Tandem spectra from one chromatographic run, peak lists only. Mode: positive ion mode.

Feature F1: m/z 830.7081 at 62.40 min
{184.041, 100.0}
{367.144, 26.5}
{429.701, 13.9}
{461.332, 7.3}
{490.258, 7.9}
{492.245, 33.6}
{504.357, 10.1}
{518.282, 13.1}
{549.603, 15.5}
{550.463, 13.2}
{615.633, 6.8}
{624.721, 9.7}
{668.767, 52.3}
{707.834, 30.6}
{725.605, 40.5}
{787.502, 70.2}
{811.781, 32.1}
{812.790, 20.0}

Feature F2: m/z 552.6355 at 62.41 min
{495.410, 8.3}
{496.304, 90.5}
{497.435, 6.4}
{552.637, 100.0}

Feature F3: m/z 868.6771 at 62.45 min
{184.088, 69.8}
{208.094, 23.0}
{306.093, 22.9}
{490.390, 29.1}
{572.195, 23.9}
{612.399, 33.8}
{659.298, 19.4}
{683.554, 37.6}
{708.604, 30.2}
{737.626, 23.7}
{745.630, 21.4}
{785.726, 20.4}
{786.755, 19.6}
{793.311, 30.3}
{808.633, 63.7}
{809.475, 36.5}
{810.671, 25.2}
{824.881, 26.6}
{825.693, 24.6}
{827.754, 26.7}
{841.636, 22.9}
{850.777, 100.0}

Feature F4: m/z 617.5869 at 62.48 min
{149.153, 5.1}
{179.194, 3.8}
{261.239, 4.9}
{265.322, 15.5}
{266.286, 20.6}
{267.261, 18.9}
{279.290, 46.8}
{291.268, 3.9}
{293.320, 7.0}
{305.365, 5.8}
{307.327, 52.6}
{317.352, 4.5}
{335.361, 26.2}
{341.307, 6.3}
{361.358, 3.7}
{557.554, 4.4}
{563.697, 4.3}
{581.679, 7.6}
{599.596, 100.0}
{600.470, 9.5}

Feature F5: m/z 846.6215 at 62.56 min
{125.000, 2.2}
{146.982, 15.8}
{184.073, 100.0}
{185.077, 7.0}
{186.077, 4.6}
{641.583, 4.6}
{663.567, 12.1}
{787.560, 15.9}

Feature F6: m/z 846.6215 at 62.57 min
{184.125, 5.4}
{643.707, 2.0}
{659.697, 2.5}
{661.725, 4.6}
{663.767, 3.9}
{723.622, 5.8}
{787.587, 100.0}
{788.347, 10.0}
{828.680, 5.5}

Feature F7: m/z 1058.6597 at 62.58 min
{330.982, 31.1}
{390.103, 47.6}
{426.083, 100.0}
{446.810, 23.8}
{453.215, 28.4}
{453.967, 27.0}
{476.245, 42.1}
{667.530, 45.7}
{720.428, 40.6}
{756.831, 25.0}
{771.615, 25.5}
{774.203, 33.6}
{875.892, 29.9}
{891.974, 22.2}
{998.632, 23.2}
{999.634, 29.6}
{1011.189, 24.8}
{1013.582, 25.4}
{1021.036, 33.1}
{1022.809, 40.9}
{1027.377, 31.2}
{1040.852, 65.5}

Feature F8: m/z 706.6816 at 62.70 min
{183.997, 28.2}
{407.343, 1.3}
{409.392, 2.1}
{453.402, 1.5}
{454.274, 3.8}
{565.594, 5.7}
{579.448, 14.8}
{580.468, 56.6}
{601.598, 1.8}
{646.513, 1.9}
{663.498, 1.4}
{688.621, 7.4}
{689.567, 3.9}
{706.682, 100.0}

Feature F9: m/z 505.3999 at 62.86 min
{116.942, 24.6}
{193.052, 12.5}
{236.984, 36.9}
{244.096, 16.2}
{253.318, 36.9}
{275.953, 9.8}
{407.213, 36.9}
{424.712, 36.7}
{446.376, 20.2}
{464.358, 46.3}
{487.424, 100.0}
{496.877, 21.7}
{503.210, 25.6}

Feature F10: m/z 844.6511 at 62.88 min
{184.034, 77.7}
{184.995, 15.5}
{186.063, 5.8}
{464.409, 2.8}
{490.414, 5.5}
{502.573, 2.6}
{545.135, 2.3}
{659.685, 100.0}
{661.696, 4.2}
{677.618, 2.1}
{746.677, 2.0}
{785.522, 41.1}
{786.445, 8.4}
{788.655, 2.1}
{801.393, 7.2}
{808.726, 3.1}
{826.763, 10.9}

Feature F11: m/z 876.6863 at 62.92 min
{184.114, 15.1}
{425.455, 4.4}
{492.455, 24.5}
{493.750, 4.0}
{593.859, 11.2}
{594.780, 4.1}
{597.331, 5.8}
{669.813, 4.1}
{682.622, 6.6}
{693.647, 18.0}
{694.627, 10.5}
{714.654, 4.5}
{731.353, 5.3}
{753.403, 4.1}
{789.706, 12.4}
{791.652, 6.2}
{816.515, 9.1}
{817.655, 71.9}
{833.652, 7.0}
{841.789, 4.4}
{858.666, 12.9}
{876.698, 100.0}

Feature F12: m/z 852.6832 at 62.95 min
{184.048, 42.9}
{529.282, 4.2}
{543.247, 9.0}
{568.494, 6.9}
{570.274, 7.4}
{587.838, 4.5}
{612.829, 6.7}
{647.850, 5.2}
{667.344, 7.2}
{669.623, 27.9}
{670.724, 6.9}
{707.461, 5.4}
{711.764, 13.1}
{752.705, 11.4}
{754.835, 10.7}
{793.814, 100.0}
{809.874, 6.6}
{811.135, 4.9}
{834.326, 16.2}
{834.939, 10.8}
{841.097, 6.1}
{843.447, 12.5}

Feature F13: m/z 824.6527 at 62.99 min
{184.002, 52.5}
{264.290, 2.0}
{619.678, 2.2}
{641.081, 4.1}
{641.740, 4.7}
{644.648, 5.2}
{683.749, 7.6}
{726.607, 4.1}
{764.839, 22.2}
{765.636, 100.0}
{766.593, 5.5}
{781.593, 22.1}
{782.649, 2.1}
{806.414, 3.4}

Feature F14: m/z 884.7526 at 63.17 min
{184.101, 100.0}
{475.211, 18.3}
{492.461, 17.2}
{497.580, 16.5}
{501.137, 22.2}
{504.533, 47.9}
{518.436, 30.3}
{545.223, 23.1}
{546.237, 28.1}
{602.479, 21.7}
{603.316, 17.6}
{606.722, 16.5}
{797.594, 39.7}
{802.758, 19.3}
{824.590, 57.9}
{825.768, 80.7}
{826.690, 25.7}
{836.542, 20.9}
{841.771, 72.4}
{857.624, 18.6}
{865.791, 30.1}
{866.842, 91.6}

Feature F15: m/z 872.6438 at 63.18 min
{125.000, 2.6}
{146.982, 10.4}
{184.073, 100.0}
{185.077, 2.9}
{308.004, 3.2}
{492.380, 4.0}
{667.601, 2.5}
{687.627, 2.0}
{689.584, 9.8}
{813.576, 10.6}

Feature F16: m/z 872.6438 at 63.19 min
{425.329, 3.0}
{441.353, 3.9}
{464.500, 4.9}
{466.415, 7.6}
{492.428, 24.8}
{506.333, 13.8}
{507.496, 3.6}
{590.633, 7.2}
{591.571, 3.7}
{676.836, 3.5}
{687.566, 4.2}
{749.749, 3.1}
{759.761, 3.3}
{790.558, 3.6}
{811.685, 4.1}
{813.692, 100.0}
{829.716, 4.9}
{830.582, 3.6}
{840.384, 3.4}
{853.958, 8.6}
{854.748, 3.3}
{855.961, 6.1}

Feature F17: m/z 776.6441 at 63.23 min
{184.004, 100.0}
{184.974, 22.5}
{185.986, 13.8}
{392.330, 2.5}
{591.623, 4.6}
{635.668, 2.0}
{652.718, 3.4}
{733.713, 3.6}

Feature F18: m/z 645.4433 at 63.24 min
{278.201, 4.7}
{289.172, 4.4}
{328.247, 5.2}
{345.218, 6.1}
{346.130, 11.2}
{363.397, 6.5}
{383.229, 20.7}
{384.223, 14.1}
{401.352, 11.6}
{402.262, 12.8}
{439.285, 28.4}
{440.353, 45.3}
{477.255, 3.8}
{492.410, 4.7}
{533.382, 18.7}
{534.330, 20.1}
{589.428, 35.3}
{590.438, 100.0}
{617.321, 5.3}
{626.959, 4.0}
{627.680, 15.1}
{635.947, 4.9}

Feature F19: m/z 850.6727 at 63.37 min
{184.078, 33.2}
{492.362, 4.8}
{667.475, 18.7}
{687.695, 5.7}
{709.656, 42.0}
{710.672, 3.4}
{727.568, 7.8}
{752.717, 3.9}
{790.788, 8.5}
{791.655, 44.8}
{803.481, 3.0}
{807.629, 100.0}
{832.908, 4.2}

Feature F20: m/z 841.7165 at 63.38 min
{184.014, 100.0}
{185.099, 3.1}
{208.031, 3.2}
{492.377, 2.0}
{634.676, 4.4}
{655.754, 2.3}
{656.692, 5.2}
{658.566, 4.0}
{713.682, 2.9}
{743.741, 6.1}
{754.735, 2.1}
{756.484, 3.3}
{782.095, 4.8}
{782.717, 17.5}
{783.917, 6.0}
{798.733, 6.0}
{823.738, 38.1}
{824.546, 3.0}

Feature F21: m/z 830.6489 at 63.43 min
{184.061, 100.0}
{262.183, 4.9}
{414.248, 4.9}
{448.251, 4.2}
{521.246, 4.4}
{545.507, 4.4}
{573.690, 4.5}
{575.111, 4.2}
{602.513, 5.9}
{606.354, 5.9}
{689.758, 50.0}
{701.612, 8.0}
{707.693, 8.1}
{743.835, 4.8}
{770.492, 9.5}
{771.706, 14.9}
{772.856, 4.4}
{784.841, 4.9}
{786.812, 10.9}
{787.672, 54.2}
{812.611, 12.3}
{822.620, 13.2}

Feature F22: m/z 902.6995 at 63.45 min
{183.992, 69.5}
{444.445, 16.2}
{464.401, 21.4}
{490.678, 14.1}
{492.466, 18.3}
{493.482, 35.9}
{520.558, 21.5}
{552.483, 18.1}
{592.871, 26.4}
{710.148, 13.8}
{719.608, 26.2}
{757.508, 13.8}
{761.735, 42.7}
{815.698, 14.1}
{816.606, 11.7}
{842.691, 25.1}
{843.550, 100.0}
{844.303, 17.0}
{858.360, 22.2}
{859.494, 13.3}
{866.468, 27.0}
{884.836, 58.3}

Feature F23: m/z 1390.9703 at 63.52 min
{392.332, 9.8}
{654.954, 11.5}
{768.511, 7.9}
{784.968, 9.1}
{786.640, 8.2}
{788.686, 13.1}
{810.690, 11.1}
{863.867, 9.1}
{1037.743, 7.9}
{1082.657, 7.8}
{1244.106, 7.8}
{1291.096, 11.6}
{1330.467, 22.0}
{1331.199, 11.0}
{1333.365, 10.4}
{1334.662, 15.2}
{1340.507, 13.8}
{1355.300, 10.2}
{1372.577, 20.4}
{1373.209, 26.2}
{1375.095, 8.7}
{1390.955, 100.0}

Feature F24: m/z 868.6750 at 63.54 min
{183.961, 69.1}
{382.204, 12.7}
{415.378, 15.6}
{464.280, 25.9}
{492.401, 14.8}
{503.450, 32.6}
{542.329, 11.9}
{548.571, 16.8}
{584.172, 19.9}
{587.217, 23.2}
{611.273, 10.9}
{781.055, 13.2}
{783.734, 46.4}
{808.814, 38.9}
{809.852, 39.5}
{810.828, 35.6}
{811.601, 13.7}
{825.655, 100.0}
{839.348, 11.6}
{850.094, 27.0}
{859.119, 17.1}
{866.831, 11.2}

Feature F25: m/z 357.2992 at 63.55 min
{113.154, 13.7}
{114.911, 19.4}
{132.971, 9.6}
{174.082, 11.4}
{227.253, 16.2}
{245.182, 100.0}
{259.276, 9.1}
{265.297, 10.2}
{268.838, 8.2}
{270.024, 7.0}
{281.271, 5.9}
{297.000, 7.7}
{300.205, 13.4}
{300.972, 8.9}
{311.099, 14.8}
{315.156, 17.5}
{316.112, 7.6}
{329.963, 7.1}
{339.292, 32.2}
{340.230, 53.1}
{341.281, 17.0}
{348.771, 22.2}

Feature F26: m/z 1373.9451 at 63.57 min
{681.312, 12.1}
{715.391, 15.0}
{742.200, 18.7}
{771.971, 11.2}
{775.529, 17.9}
{797.692, 15.4}
{824.573, 11.3}
{837.766, 13.2}
{893.913, 15.7}
{955.714, 14.6}
{1063.746, 11.5}
{1108.143, 12.1}
{1179.838, 14.2}
{1229.446, 11.9}
{1274.003, 12.9}
{1322.003, 30.7}
{1337.743, 13.4}
{1339.164, 20.6}
{1342.868, 15.4}
{1355.806, 100.0}
{1356.751, 38.2}
{1357.716, 12.0}

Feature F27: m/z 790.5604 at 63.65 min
{184.111, 100.0}
{506.159, 18.1}
{607.713, 12.2}
{610.864, 8.2}
{641.010, 10.5}
{644.529, 40.7}
{649.558, 31.9}
{666.753, 41.3}
{690.955, 6.8}
{731.660, 58.1}
{747.549, 71.9}
{757.282, 14.7}
{772.951, 9.9}
{774.085, 6.6}
{777.049, 15.5}

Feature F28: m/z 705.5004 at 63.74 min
{453.254, 10.7}
{579.385, 100.0}
{580.397, 2.6}

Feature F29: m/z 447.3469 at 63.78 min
{99.128, 8.1}
{141.062, 78.7}
{149.030, 6.2}
{288.027, 3.8}
{289.158, 100.0}
{307.228, 29.3}
{429.421, 5.3}
{430.354, 5.0}
{438.920, 3.2}

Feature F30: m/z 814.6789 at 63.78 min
{183.992, 100.0}
{184.994, 2.8}
{740.568, 2.0}
{755.548, 13.2}
{784.711, 8.3}
{796.697, 6.3}
{805.271, 5.6}

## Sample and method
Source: Homo sapiens
Instrument: LTQ Orbitrap Velos
Material: cultured lung cells, lipid extract
Method: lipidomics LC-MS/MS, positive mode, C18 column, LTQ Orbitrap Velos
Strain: Calu-3
Treatment: mock infection
Extract: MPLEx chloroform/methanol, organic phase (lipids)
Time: 0 h
Data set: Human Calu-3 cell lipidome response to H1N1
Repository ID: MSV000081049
